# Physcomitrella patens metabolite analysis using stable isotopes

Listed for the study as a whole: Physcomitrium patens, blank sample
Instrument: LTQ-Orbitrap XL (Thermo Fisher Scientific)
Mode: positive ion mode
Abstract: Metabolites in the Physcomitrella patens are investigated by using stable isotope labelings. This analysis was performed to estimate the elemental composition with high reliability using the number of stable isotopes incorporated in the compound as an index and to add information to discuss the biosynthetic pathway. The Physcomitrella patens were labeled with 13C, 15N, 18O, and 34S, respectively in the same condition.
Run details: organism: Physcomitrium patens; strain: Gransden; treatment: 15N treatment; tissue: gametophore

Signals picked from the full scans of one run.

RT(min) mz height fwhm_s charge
6.99 206.102 8.7e4 8 -
6.99 811.272 7.7e4 10 -
6.99 313.113 6.7e4 7 -
6.99 1170.416 6.3e4 5 -
6.99 256.102 4.7e4 7 -
6.99 238.038 3.7e4 10 -
6.99 973.326 2.8e4 10 -
7.02 140.082 2.0e5 7 -
7.02 224.014 1.9e5 5 -
7.02 316.160 1.5e5 5 -
7.02 221.092 1.4e5 7 -
7.02 265.046 1.3e5 7 -
7.02 344.134 1.2e5 5 -
7.02 233.092 1.1e5 7 -
7.02 207.112 1.1e5 7 -
7.02 569.156 1.1e5 5 -
7.02 577.120 1.1e5 5 1
7.02 167.093 1.1e5 5 -
7.02 277.103 1.0e5 5 -
7.02 295.102 1.0e5 9 -
7.02 476.161 1.0e5 7 -
7.02 151.094 1.0e5 5 -
7.02 299.134 9.8e4 7 -
7.02 265.118 8.3e4 12 -
7.02 250.105 7.2e4 5 -
7.02 102.063 6.9e4 7 -
7.02 670.099 6.9e4 5 -
7.02 225.056 6.6e4 7 -
7.02 205.097 6.6e4 7 -
7.02 405.162 6.4e4 10 -
7.02 175.073 6.1e4 5 -
7.02 219.112 5.8e4 5 -
7.02 418.135 4.8e4 7 -
7.02 392.004 4.6e4 5 -
7.02 311.147 4.5e4 9 -
7.02 277.064 4.4e4 7 -
7.02 251.066 4.4e4 7 -
7.02 151.060 4.1e4 7 -
7.02 198.031 4.1e4 9 -
7.02 133.050 3.9e4 9 -
7.02 188.630 3.8e4 13 -
7.02 188.632 3.6e4 16 -
7.02 271.077 3.6e4 7 -
7.02 219.099 3.3e4 5 -
7.02 621.214 3.3e4 7 -
7.02 188.618 3.3e4 9 -
7.02 188.640 3.2e4 9 -
7.02 323.137 3.2e4 12 -
7.02 188.637 3.2e4 9 -
7.02 188.645 3.1e4 11 -
7.02 337.116 3.0e4 7 -
7.02 188.622 2.8e4 9 -
7.02 188.614 2.8e4 9 -
7.02 188.611 2.6e4 11 -
7.05 377.048 2.1e5 7 -
7.05 345.131 1.9e5 7 -
7.05 437.069 1.8e5 7 -
7.05 217.523 1.3e5 7 -
7.05 479.117 1.1e5 6 -
7.05 526.026 1.1e5 8 -
7.05 353.056 1.0e5 7 -
7.05 309.576 9.5e4 10 -
7.05 284.098 8.4e4 9 -
7.05 353.116 8.2e4 6 -
7.05 349.116 6.6e4 6 -
7.05 369.111 6.4e4 7 -
7.05 225.092 5.3e4 12 -
7.05 619.142 5.3e4 10 -
7.05 149.057 5.1e4 9 -
7.05 387.145 4.7e4 6 -
7.05 680.225 4.5e4 7 -
7.05 238.092 4.3e4 6 -
7.05 223.058 4.2e4 9 -
7.05 497.072 3.9e4 8 -
7.05 344.155 3.8e4 9 -
7.05 245.055 3.7e4 6 -
7.05 354.140 3.4e4 8 -
7.05 415.121 3.3e4 9 -
7.05 363.131 3.3e4 6 -
7.05 779.186 3.1e4 6 -
7.05 279.071 2.7e4 7 -
7.05 519.135 2.6e4 7 -
7.05 402.161 2.6e4 6 -
7.09 325.022 2.0e5 10 1
7.09 264.020 1.2e5 8 -
7.09 527.034 1.2e5 8 -
7.09 265.081 1.0e5 12 -
7.09 458.036 9.5e4 6 -
7.09 324.014 8.8e4 8 -
7.09 281.065 7.6e4 11 -
7.09 446.151 6.5e4 18 1
7.09 140.011 4.9e4 14 -
7.09 310.576 4.8e4 10 -
7.09 631.094 4.5e4 11 -
7.09 355.067 4.1e4 6 -
7.09 235.107 2.6e4 10 -
7.09 399.126 2.5e4 6 -
7.12 531.065 9.1e4 24 1
7.12 277.972 7.5e4 12 -
7.12 152.055 6.8e4 12 -
